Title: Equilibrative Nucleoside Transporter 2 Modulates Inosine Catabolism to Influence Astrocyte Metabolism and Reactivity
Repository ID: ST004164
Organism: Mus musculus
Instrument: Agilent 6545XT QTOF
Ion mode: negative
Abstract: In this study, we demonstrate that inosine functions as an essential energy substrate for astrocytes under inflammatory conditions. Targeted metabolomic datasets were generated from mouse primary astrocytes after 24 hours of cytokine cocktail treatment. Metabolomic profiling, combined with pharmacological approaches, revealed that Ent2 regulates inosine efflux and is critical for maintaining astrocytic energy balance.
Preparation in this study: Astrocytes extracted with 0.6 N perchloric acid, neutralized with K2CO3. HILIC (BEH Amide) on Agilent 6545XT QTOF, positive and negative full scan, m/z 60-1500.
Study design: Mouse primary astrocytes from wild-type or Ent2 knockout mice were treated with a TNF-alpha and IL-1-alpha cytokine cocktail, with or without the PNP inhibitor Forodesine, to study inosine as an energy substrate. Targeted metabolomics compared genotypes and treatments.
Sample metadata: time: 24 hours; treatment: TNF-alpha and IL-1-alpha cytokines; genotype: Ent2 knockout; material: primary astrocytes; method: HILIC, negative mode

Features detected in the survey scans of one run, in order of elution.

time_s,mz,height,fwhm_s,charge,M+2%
11,117.0,2.7e2,3,-,-
12,66.0,3.6e2,4,-,-
16,283.3,3.0e2,6,-,-
17,231.0,3.0e2,6,-,-
21,66.0,2.9e2,2,-,-
26,116.9,3.8e2,19,-,-
26,117.0,3.0e2,4,-,-
26,66.0,3.2e2,10,-,-
26,231.0,2.6e2,4,-,-
36,117.0,3.2e2,4,-,-
37,234.0,3.7e2,40,-,-
41,116.9,3.9e2,11,-,-
41,99.0,2.9e2,3,-,-
41,231.0,2.9e2,5,-,-
48,66.0,3.4e2,12,-,-
48,131.0,2.6e2,3,-,-
57,340.8,3.2e2,3,-,-
58,157.0,3.9e2,4,-,-
62,113.0,2.8e2,3,-,-
80,201.0,3.5e2,3,-,-
89,71.0,3.2e2,4,-,-
89,217.0,2.9e2,16,-,-
90,148.0,3.3e2,7,-,-
90,201.0,3.5e2,12,-,-
90,261.0,2.8e2,3,-,-
92,208.0,3.8e2,7,-,-
94,146.0,3.1e2,4,-,-
99,269.0,3.1e2,6,-,-
106,217.0,3.3e2,7,-,-
110,201.0,3.7e2,12,-,-
110,112.1,3.3e2,2,-,-
110,165.0,3.7e2,9,-,-
114,70.9,3.4e2,4,-,-
126,217.1,3.7e2,2,-,-
127,130.9,2.9e2,2,-,-
127,649.4,2.7e2,3,-,-
128,69.0,3.4e2,4,-,-
130,160.8,2.9e2,6,-,-
147,127.0,3.1e2,5,-,-
151,103.0,2.3e2,4,-,-
154,73.0,3.3e2,3,-,-
155,84.0,3.7e2,2,-,-
155,98.0,3.6e2,2,-,-
158,141.0,3.6e2,4,-,-
159,154.9,3.6e2,12,-,-
161,73.0,3.0e2,4,-,-
162,287.0,3.5e2,8,-,-
169,73.0,2.8e2,3,-,-
172,257.9,3.3e2,3,-,-
176,173.0,2.9e2,4,-,-
177,154.9,3.1e2,4,-,-
183,287.0,3.5e2,11,-,-
190,175.0,2.9e2,4,-,-
198,1002.7,3.2e2,3,-,-
199,1030.7,2.4e2,5,-,-
200,1001.7,3.2e2,5,-,-
203,1059.7,3.7e2,16,1,-
203,1180.7,3.4e2,15,-,-
203,1109.7,2.9e2,14,-,-
203,605.9,2.5e2,3,-,-
204,702.8,3.1e2,5,-,-
206,1256.7,3.8e2,13,-,-
207,1081.7,3.6e2,15,-,-
207,1177.7,3.8e2,14,-,-
208,1255.7,3.6e2,14,-,-
209,651.9,3.1e2,10,-,-
211,991.8,3.7e2,15,-,-
211,1157.7,3.6e2,9,-,-
211,1284.7,3.4e2,12,-,-
212,1236.2,2.5e2,7,-,-
213,1206.7,3.5e2,15,1,-
214,118.1,3.9e2,3,-,-
214,1285.7,3.7e2,14,-,-
214,1158.7,2.6e2,10,-,-
214,1304.7,2.5e2,3,1,-
214,1187.2,2.9e2,10,-,-
215,1335.7,2.9e2,5,-,-
217,1238.7,3.5e2,13,-,-
220,1160.7,2.5e2,2,-,-
221,1218.8,3.1e2,3,-,-
221,1064.8,2.9e2,5,-,-
222,588.9,3.1e2,2,-,-
225,1247.0,3.8e2,2,-,-
226,1231.0,3.3e2,2,-,-
227,591.0,3.8e2,2,-,-
227,346.0,2.7e2,3,-,-
228,778.9,2.9e2,2,-,-
229,217.0,2.6e2,7,-,-
230,482.9,2.7e2,2,-,-
231,556.9,2.8e2,3,-,-
231,580.9,2.7e2,3,-,-
232,318.9,3.2e2,4,-,-
235,334.9,2.7e2,6,-,-
236,88.0,2.5e2,4,-,-
239,383.1,2.5e2,2,-,-
239,84.0,3.7e2,3,-,-
241,86.0,3.2e2,5,-,-
243,308.1,3.1e2,3,-,-
247,115.0,3.3e2,4,-,-
248,197.0,3.5e2,3,-,-
